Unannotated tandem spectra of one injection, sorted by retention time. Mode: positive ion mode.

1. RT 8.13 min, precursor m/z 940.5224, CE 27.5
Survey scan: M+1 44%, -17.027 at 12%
strong (>30%): 91.9479 91.9545 146.9821 621.4869 745.4797 804.5490
medium (5-30%): 86.0971 111.0445 148.9689 388.3332 541.2592 599.5045 645.4863

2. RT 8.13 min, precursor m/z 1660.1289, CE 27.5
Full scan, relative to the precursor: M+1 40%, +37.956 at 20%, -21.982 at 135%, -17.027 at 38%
strong (>30%): 146.9818 159.1889 215.1863 236.6232 262.2411 301.8035 376.1176 416.5331 483.5241 621.4860 695.5076 1285.4513
medium (5-30%): 130.3723

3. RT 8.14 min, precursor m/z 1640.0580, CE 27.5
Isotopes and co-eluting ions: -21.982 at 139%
strong (>30%): 146.9818 184.0739 621.4875 622.4932
medium (5-30%): 201.6786 203.6604 246.5473 274.9863 327.9564 462.4040 787.2535

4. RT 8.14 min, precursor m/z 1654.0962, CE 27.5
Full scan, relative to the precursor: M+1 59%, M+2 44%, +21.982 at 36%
strong (>30%): 621.4852 804.5525
medium (5-30%): 146.9810 147.4268 184.0737 228.7532 245.0796 320.7602 322.9019 449.5947 567.9797 683.3293 745.4736 1503.5518

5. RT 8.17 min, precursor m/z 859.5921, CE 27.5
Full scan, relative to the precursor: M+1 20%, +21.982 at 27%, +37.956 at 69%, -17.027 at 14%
strong (>30%): 184.0740
medium (5-30%): 86.0968 91.9525 185.0775 186.0783 263.2620 283.0205 284.0231 552.3724 740.1342
weak (<5%): 61.0366 74.9880

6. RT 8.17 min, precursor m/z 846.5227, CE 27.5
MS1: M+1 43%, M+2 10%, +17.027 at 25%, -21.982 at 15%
strong (>30%): 86.0967 146.9821 595.4704 719.4587
medium (5-30%): 91.9485 91.9544 101.9719 150.8145 170.9226 184.0744 222.0136 359.0747 370.0470 370.6569 378.3254 573.4883 662.7530 778.5299

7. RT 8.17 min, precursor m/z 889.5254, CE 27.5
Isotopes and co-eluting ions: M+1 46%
strong (>30%): 86.0966 91.9497 146.9822 621.4824 706.5506 804.5477
medium (5-30%): 75.0427 75.1106 83.1190 414.8778

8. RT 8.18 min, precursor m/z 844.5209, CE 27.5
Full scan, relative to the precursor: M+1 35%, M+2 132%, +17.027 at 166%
strong (>30%): 91.9494 184.0746 222.0145
medium (5-30%): 67.0039 81.0796 86.0967 120.9665 130.8320 131.8822 162.9562 194.2215 225.9147 439.1346 831.8460

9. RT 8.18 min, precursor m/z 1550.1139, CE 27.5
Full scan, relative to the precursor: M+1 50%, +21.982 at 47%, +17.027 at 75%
strong (>30%): 184.0739
medium (5-30%): 128.8181 129.1770 148.9842 154.0701 158.0936 168.0182 203.2370 236.5998 708.4560 854.0472

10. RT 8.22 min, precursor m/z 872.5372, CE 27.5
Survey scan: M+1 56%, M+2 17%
strong (>30%): 86.0968 146.9823 621.4879 745.4800
medium (5-30%): 91.9486 91.9549 465.2388 599.5061 804.5526
weak (<5%): 69.0535 81.0701 95.0856 109.1018 485.2682 700.8211

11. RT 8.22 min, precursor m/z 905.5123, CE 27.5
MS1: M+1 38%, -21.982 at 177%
strong (>30%): 286.9910
medium (5-30%): 91.9536 305.0001 722.5165 905.5192
weak (<5%): 86.0968 93.8578 121.9498 124.1024 146.9817 190.2097 246.0090 286.9633 751.2802

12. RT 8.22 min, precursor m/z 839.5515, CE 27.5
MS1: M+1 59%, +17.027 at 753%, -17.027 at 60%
strong (>30%): 86.0967 91.9505 146.9827
medium (5-30%): 263.2438 515.3781 656.5141 727.1162

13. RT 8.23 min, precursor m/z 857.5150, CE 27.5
strong (>30%): 184.0740
medium (5-30%): 86.0966 185.0776 283.0203
weak (<5%): 91.9537

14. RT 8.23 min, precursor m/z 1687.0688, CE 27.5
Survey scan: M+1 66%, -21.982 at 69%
strong (>30%): 146.9824 160.8660 433.1676 567.1990 621.4958 636.5685 640.0314 671.4969 1029.8025 1226.2887 1668.7522
medium (5-30%): 150.6279 150.7530 214.7928

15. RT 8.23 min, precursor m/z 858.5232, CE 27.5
strong (>30%): 184.0741
medium (5-30%): 86.0968 91.9520 185.0775 283.0200
weak (<5%): 146.9822 186.0788

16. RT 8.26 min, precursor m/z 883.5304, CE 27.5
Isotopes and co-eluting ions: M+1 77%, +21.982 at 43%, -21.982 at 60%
strong (>30%): 184.0741 283.0201
medium (5-30%): 91.9487 91.9546 601.5208 623.5016
weak (<5%): 67.0545 83.0865 86.0967 95.0865 151.1486 185.0777 190.1672 203.0525 237.1602 265.0086 291.8486 481.5007 705.7816

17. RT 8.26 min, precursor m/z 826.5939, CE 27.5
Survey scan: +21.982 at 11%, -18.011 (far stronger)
strong (>30%): 184.0741
weak (<5%): 86.0969 91.9501 91.9555 146.9829

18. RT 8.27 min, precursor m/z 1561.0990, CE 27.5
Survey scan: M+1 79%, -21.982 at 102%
strong (>30%): 146.9822 595.4727 596.4772 621.4898 622.4910 719.4688 745.4783
medium (5-30%): 111.0768 152.9901 159.0041 160.2108 178.5652 184.0737 242.0753 263.0579 470.7115 599.5125 698.7228 720.4730 731.8283 736.7621 779.5406 804.5432 805.5636

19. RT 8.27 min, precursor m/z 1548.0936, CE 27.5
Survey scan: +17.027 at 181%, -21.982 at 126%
strong (>30%): 146.9821 184.0739 583.4731 621.4880 707.4658 745.4888
medium (5-30%): 110.1926 130.6440 172.4420 223.9219 288.2985 291.6908 595.4715 677.4529 956.9957 1099.0349 1242.7877 1434.7856

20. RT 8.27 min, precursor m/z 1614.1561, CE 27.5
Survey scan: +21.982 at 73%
strong (>30%): 184.0741
medium (5-30%): 146.9826 201.8598 264.1325 322.5332 809.2477 1049.8149
weak (<5%): 113.2171 164.0891 169.1850

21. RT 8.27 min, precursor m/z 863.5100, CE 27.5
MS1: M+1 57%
strong (>30%): 86.0967 91.9531 146.9825 595.4705 719.4495 778.5349
medium (5-30%): 61.9499 91.9479 305.0565 344.2042 400.9821 495.3440 537.4033 554.9712 613.5281

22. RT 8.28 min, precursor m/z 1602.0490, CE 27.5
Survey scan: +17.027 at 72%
strong (>30%): 146.9820 184.0739 249.5410 300.1355 402.3826 595.4763
medium (5-30%): 138.9651 157.4801

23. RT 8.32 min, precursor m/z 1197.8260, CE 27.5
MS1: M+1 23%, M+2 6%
strong (>30%): 219.1757 220.1781 563.2269 564.2351 565.2351 566.2351 620.2930 621.3007 676.3525 677.3646 732.4191 733.4226
medium (5-30%): 91.9535 146.9821 221.1811 619.2834 622.3035 678.3626 714.2832 731.4138 734.4214 789.4914 790.4840 845.5419 846.5558 901.6013 902.6074 1042.4434

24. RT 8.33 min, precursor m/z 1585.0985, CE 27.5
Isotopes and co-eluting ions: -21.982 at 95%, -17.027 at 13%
strong (>30%): 146.9819 595.4717 596.4775 645.4814 646.4875 719.4687 769.4860
medium (5-30%): 138.1323 150.2742 158.2847 169.5222 184.0733 190.3370 198.0905 205.2938 224.4568 274.9395 366.9524 385.8934 418.9553 468.9928 611.2874 626.9606 657.3313 720.4709 770.4832 778.5341 828.5581

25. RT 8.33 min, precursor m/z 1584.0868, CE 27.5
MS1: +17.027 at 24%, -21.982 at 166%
strong (>30%): 146.9823 595.4711 645.4839 719.4736 769.4858
medium (5-30%): 111.3392 133.3857 147.2410 184.0739 194.3802 198.0907 274.1385 432.1346 644.5416 778.5359 828.5626 1355.8073

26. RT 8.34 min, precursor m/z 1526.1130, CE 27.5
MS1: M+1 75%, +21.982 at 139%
strong (>30%): 184.0739
medium (5-30%): 1022.1657
weak (<5%): 109.5978 118.7099 125.0002 146.5782 153.8819 212.2326 219.2316 226.5089 277.9075 645.4844 1055.3237 1505.5421

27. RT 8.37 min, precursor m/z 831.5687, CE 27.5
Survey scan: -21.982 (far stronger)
strong (>30%): 86.0967 146.9823 184.0739 648.5021
medium (5-30%): 87.1001 91.9534 147.9856 148.9866 185.0771 626.5232 646.4885 647.4998 772.4885
weak (<5%): 61.9624 67.0546 71.0731 72.0554 81.0703 85.1015 93.0702 95.0860 104.1076 176.9325 207.2287 625.5181

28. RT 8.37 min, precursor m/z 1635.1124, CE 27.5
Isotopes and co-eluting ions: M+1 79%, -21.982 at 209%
strong (>30%): 645.4871 646.4905 769.4792
medium (5-30%): 146.9821 623.5037 770.4830 828.5536 829.5557
weak (<5%): 198.0893 513.2401 624.5083

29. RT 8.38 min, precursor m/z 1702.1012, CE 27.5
strong (>30%): 645.4880 769.4810
medium (5-30%): 135.7657 136.3388 141.0866 146.9819 195.1802 259.7953 420.4315 828.5526

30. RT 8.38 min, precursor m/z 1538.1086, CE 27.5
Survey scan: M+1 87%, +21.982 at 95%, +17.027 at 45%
strong (>30%): 184.0740
weak (<5%): 146.9824 185.0769 253.4117 283.1623 297.6473 338.7870 541.6330 594.1060 995.6417 1020.5734 1148.7209 1262.8947

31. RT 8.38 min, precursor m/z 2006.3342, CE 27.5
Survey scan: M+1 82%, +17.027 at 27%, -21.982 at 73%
strong (>30%): 184.0739 645.4888 646.4917 769.4821 828.5594
medium (5-30%): 146.9820 423.2421 429.2956 482.6847 542.4921 623.5081 666.4855 829.5609 1418.4773 1953.0398
weak (<5%): 143.2141

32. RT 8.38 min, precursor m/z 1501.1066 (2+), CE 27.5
strong (>30%): 240.6760 542.4970 666.4929 721.1561 753.4137 1186.0828 2096.9080 2146.4080 2179.9609 2505.8440

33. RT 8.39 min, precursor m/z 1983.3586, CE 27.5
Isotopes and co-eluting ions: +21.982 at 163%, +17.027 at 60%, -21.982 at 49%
strong (>30%): 184.0738
medium (5-30%): 146.9814 198.0890 298.7431 525.7441 542.4946 552.1461 645.4908 646.4917 666.4893 684.1168 769.4822 1033.4242
weak (<5%): 160.9274 203.4639 206.7531 228.7699

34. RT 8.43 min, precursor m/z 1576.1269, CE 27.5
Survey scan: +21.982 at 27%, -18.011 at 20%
strong (>30%): 184.0740
weak (<5%): 125.0003 542.4943 806.5753

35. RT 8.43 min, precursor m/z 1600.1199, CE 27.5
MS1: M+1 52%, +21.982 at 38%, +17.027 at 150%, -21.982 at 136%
strong (>30%): 184.0739 542.4932 645.4892
medium (5-30%): 146.9819 158.1161 162.4185 198.0883 227.2679 281.5251 326.9583 543.4985 606.5827 646.4941 647.4982 666.4880 667.4859 725.5596 769.4849 770.4897 793.5750 828.5586 829.5649 1278.4364
weak (<5%): 127.3488 179.4287

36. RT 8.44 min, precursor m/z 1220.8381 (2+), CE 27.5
strong (>30%): 184.0738 645.4904 646.4932 769.4878 770.4848
medium (5-30%): 191.6213 241.4256 452.4350 1022.3823 1345.2070 2164.2087

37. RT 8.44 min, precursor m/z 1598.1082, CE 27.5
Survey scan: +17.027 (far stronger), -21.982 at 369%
strong (>30%): 146.9818 184.0740 645.4883 769.4814 828.5550
medium (5-30%): 120.1913 123.5681 141.1263 145.0539 170.4843 183.8747 185.0788 274.1257 292.8253 318.2199 403.5079 542.4969 609.4904 666.4827 672.5109 733.4788 749.9481 834.4479 1051.1273 1088.5848 1414.5061

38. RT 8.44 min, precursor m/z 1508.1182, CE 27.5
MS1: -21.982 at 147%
strong (>30%): 184.0740
medium (5-30%): 542.4894 543.4954 666.4879 725.5571
weak (<5%): 146.1774 146.9831 421.0455 428.6600 503.0282 510.3853 555.0786 621.4890 667.4845 726.5565

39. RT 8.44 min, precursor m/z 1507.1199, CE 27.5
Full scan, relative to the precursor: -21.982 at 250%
strong (>30%): 542.4922 666.4865
medium (5-30%): 146.9824 184.0740 595.4672 621.4824 630.3449 725.5582 872.1603 1229.1815

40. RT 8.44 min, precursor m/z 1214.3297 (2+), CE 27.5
strong (>30%): 542.4929 645.4878 646.4930 666.4879 725.5610 769.4801 828.5588
medium (5-30%): 168.7852 198.3058 356.1612 485.9696 667.4881 726.5529 770.4779 829.5593 1186.0477 1602.4489 2387.1707

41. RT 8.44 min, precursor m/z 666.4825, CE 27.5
strong (>30%): 91.9527 542.4920
medium (5-30%): 52.0069 146.9824 182.9661 227.0787 293.9386 337.2023 666.4814

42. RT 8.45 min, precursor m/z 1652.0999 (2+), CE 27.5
strong (>30%): 314.6224 397.1038 542.4911 601.4555 642.0742 645.4883 646.4918 752.9838 770.4929 828.5572 957.7977 1208.1548

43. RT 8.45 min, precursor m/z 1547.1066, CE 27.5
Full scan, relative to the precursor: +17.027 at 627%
strong (>30%): 184.0738
medium (5-30%): 146.9807 162.9560 166.9429 177.9290 193.5753 196.1231 284.9334 542.4941 645.4902 666.4888 761.7676 986.4599 1283.5610 1514.4526

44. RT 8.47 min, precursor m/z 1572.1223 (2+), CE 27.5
strong (>30%): 542.4939 645.4877 666.4873 725.5593 769.4828 828.5529
medium (5-30%): 444.4940 478.3326 502.0591 543.4989 550.3324 621.5002 623.5018 646.4937 667.4911 726.5628 740.0865 753.4567 766.5493 770.4870 806.5748 829.5553 986.3101 1168.8411 1671.8645 1830.8167
weak (<5%): 231.6830

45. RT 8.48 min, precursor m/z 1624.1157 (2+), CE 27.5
strong (>30%): 645.4879 646.4902 769.4804 770.4832 828.5558 829.5490
medium (5-30%): 225.0474 225.0696 243.2583 359.8431 550.3328 567.5363 623.5069 719.9551 806.5735 817.9948

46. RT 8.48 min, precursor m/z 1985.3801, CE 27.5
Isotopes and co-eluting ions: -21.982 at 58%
strong (>30%): 184.0739 542.4926 645.4866 666.4827 769.4817 828.5569
medium (5-30%): 146.9819 167.2833 170.8867 198.0899 224.6926 255.5376 273.0036 319.4083 378.0826 468.7693 508.1465 508.2166 571.0277 646.4898 725.5620 1442.5957

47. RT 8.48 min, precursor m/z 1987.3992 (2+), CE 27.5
strong (>30%): 542.4927 645.4877 646.4899 666.4858 769.4811 770.4847 828.5547 829.5568
medium (5-30%): 543.4953 623.5009 647.4933 667.4892 725.5593 726.5635 771.4936 830.5620
weak (<5%): 513.2475 624.5112 820.5945 821.5898 1217.4440 1635.1239 2209.0154 2404.5854 2609.7671 3281.6736 3664.8367 3964.7566

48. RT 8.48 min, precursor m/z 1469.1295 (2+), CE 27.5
strong (>30%): 542.4928 666.4887 725.5546
medium (5-30%): 347.5802 667.4893 769.4717 806.5718 951.6235 1303.0693 1728.2959 1737.6199 1910.5868 2216.1257

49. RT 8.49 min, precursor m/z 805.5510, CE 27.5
strong (>30%): 184.0740
weak (<5%): 86.0967 91.9524 146.9823

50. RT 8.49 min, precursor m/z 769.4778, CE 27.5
strong (>30%): 184.0740
medium (5-30%): 91.9537 146.9825 185.0779 645.4814
weak (<5%): 163.8759 195.0035 543.6958 544.3972 718.2651

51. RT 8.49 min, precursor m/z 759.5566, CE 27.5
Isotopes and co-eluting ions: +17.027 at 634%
strong (>30%): 184.0739 185.0776
medium (5-30%): 91.9521 186.0783
weak (<5%): 62.9938 82.9164 86.0967 104.1074 108.9735 123.9768 248.2724

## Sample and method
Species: Mus musculus
Acquired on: Thermo Q Exactive Orbitrap
Study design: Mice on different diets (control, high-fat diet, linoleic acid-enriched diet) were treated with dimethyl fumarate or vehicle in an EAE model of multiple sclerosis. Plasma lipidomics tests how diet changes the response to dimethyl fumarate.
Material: blood plasma
Medium: high-fat diet
Treatment: vehicle
Sample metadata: diet: HFD; sample source: Plasma
Data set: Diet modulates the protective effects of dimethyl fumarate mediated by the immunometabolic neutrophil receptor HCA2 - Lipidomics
